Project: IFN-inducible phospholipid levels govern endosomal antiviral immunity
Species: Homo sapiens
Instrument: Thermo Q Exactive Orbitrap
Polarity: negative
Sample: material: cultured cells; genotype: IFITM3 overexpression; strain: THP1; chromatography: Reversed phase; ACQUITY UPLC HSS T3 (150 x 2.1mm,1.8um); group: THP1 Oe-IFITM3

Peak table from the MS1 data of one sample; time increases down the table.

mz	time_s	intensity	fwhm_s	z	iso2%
185.9111	549	8.7e3	18	-	-
325.1519	549	8.3e3	38	-	-
555.2209	549	7.3e3	16	-	-
473.2841	549	6.6e3	10	-	-
279.1647	549	6.5e3	24	-	-
325.3127	549	6.2e3	70	-	-
473.2126	550	1.0e4	10	-	-
506.2929	550	8.7e3	7	-	-
403.3086	550	7.6e3	11	-	-
266.1525	550	6.4e3	15	-	-
236.0969	550	5.2e3	48	-	-
313.2397	550	5.2e3	18	-	-
296.2608	550	4.9e3	9	-	-
411.0958	550	4.7e3	12	-	-
721.4533	551	5.9e3	13	-	-
311.1364	551	5.3e3	11	-	-
182.9502	551	4.5e3	12	-	-
223.0289	552	3.1e4	4	-	-
239.0604	552	1.9e4	4	-	-
585.5128	552	1.7e4	8	-	-
403.1965	552	4.9e3	11	-	-
401.2925	553	9.6e4	5	1	-
375.2768	553	7.5e4	4	1	-
669.4615	553	6.9e4	4	1	-
391.2644	553	2.5e4	3	-	-
365.2477	553	1.2e4	4	-	-
255.1362	553	7.1e3	30	-	-
180.9234	553	5.3e3	8	-	-
305.0243	553	5.2e3	4	-	-
195.1391	553	4.4e3	7	-	-
469.2679	555	1.4e4	137	-	-
448.1391	555	4.9e3	6	-	-
1165.9909	556	6.6e3	23	-	-
235.1345	556	5.9e3	7	-	-
223.1344	556	5.7e3	19	-	-
255.6583	556	5.1e3	6	-	-
204.9248	556	4.5e3	8	-	-
156.0662	556	4.5e3	11	-	-
786.5329	557	5.0e3	3	-	-
234.8728	557	5.7e3	12	-	-
1480.9885	557	4.5e3	4	-	-
427.3234	558	5.3e4	5	1	-
333.2302	558	2.1e4	4	-	-
355.2870	559	4.2e4	11	1	-
293.2499	559	2.3e4	6	-	-
485.3505	559	1.7e4	6	-	-
353.3077	559	6.1e3	15	-	-
461.1610	559	5.7e3	7	-	-
163.0873	559	4.8e3	18	-	-
552.3690	560	1.2e4	5	-	-
183.1138	560	5.5e3	22	-	-
213.1136	560	5.4e3	109	-	-
209.1550	560	4.8e3	10	-	-
296.2609	560	4.4e3	9	-	-
366.2275	561	9.4e4	5	1	-
491.3253	561	5.0e4	5	1	-
727.6132	561	4.9e4	5	1	-
205.5975	561	3.7e4	5	-	-
327.2555	561	3.6e4	5	-	-
431.2408	561	3.5e4	6	1	-
605.4115	561	3.4e4	5	1	-
585.4891	561	3.2e4	4	-	-
377.2386	561	2.5e4	5	-	-
397.1707	561	2.0e4	6	-	-
685.5656	561	2.0e4	5	-	-
448.2315	561	1.9e4	6	-	-
445.2567	561	1.7e4	5	-	-
387.2645	561	1.5e4	4	-	-
417.2253	561	1.5e4	5	-	-
683.3905	561	1.4e4	5	-	-
365.2114	561	1.4e4	6	-	-
457.2124	561	1.3e4	5	-	-
499.2287	561	1.1e4	7	-	-
434.2156	561	1.1e4	5	-	-
805.5874	561	8.2e3	5	-	-
818.5952	561	6.3e3	22	-	-
202.9398	561	6.1e3	12	-	-
463.1614	561	5.6e3	5	-	-
823.6190	561	5.5e3	8	-	-
172.1421	561	4.9e3	30	-	-
511.1847	561	4.7e3	13	-	-
181.0982	561	4.7e3	33	-	-
415.3083	562	7.2e4	5	1	-
401.2926	562	3.8e4	5	-	-
409.2466	562	2.0e4	217	-	-
521.2678	562	1.9e4	4	-	-
755.4295	562	1.6e4	5	-	-
513.2441	562	9.5e3	6	-	-
559.4729	562	7.7e3	5	-	-
172.1057	562	6.8e3	17	-	-
238.9136	562	6.0e3	18	-	-
507.1493	562	5.7e3	43	-	-
296.2243	562	5.6e3	31	-	-
474.3398	562	5.3e3	13	-	-
524.0955	562	4.8e3	9	-	-
411.0956	562	4.8e3	7	-	-
309.2812	562	4.8e3	17	-	-
483.3297	562	4.5e3	8	-	-
1380.9973	562	4.4e3	11	-	-
235.9797	562	4.3e3	12	-	-
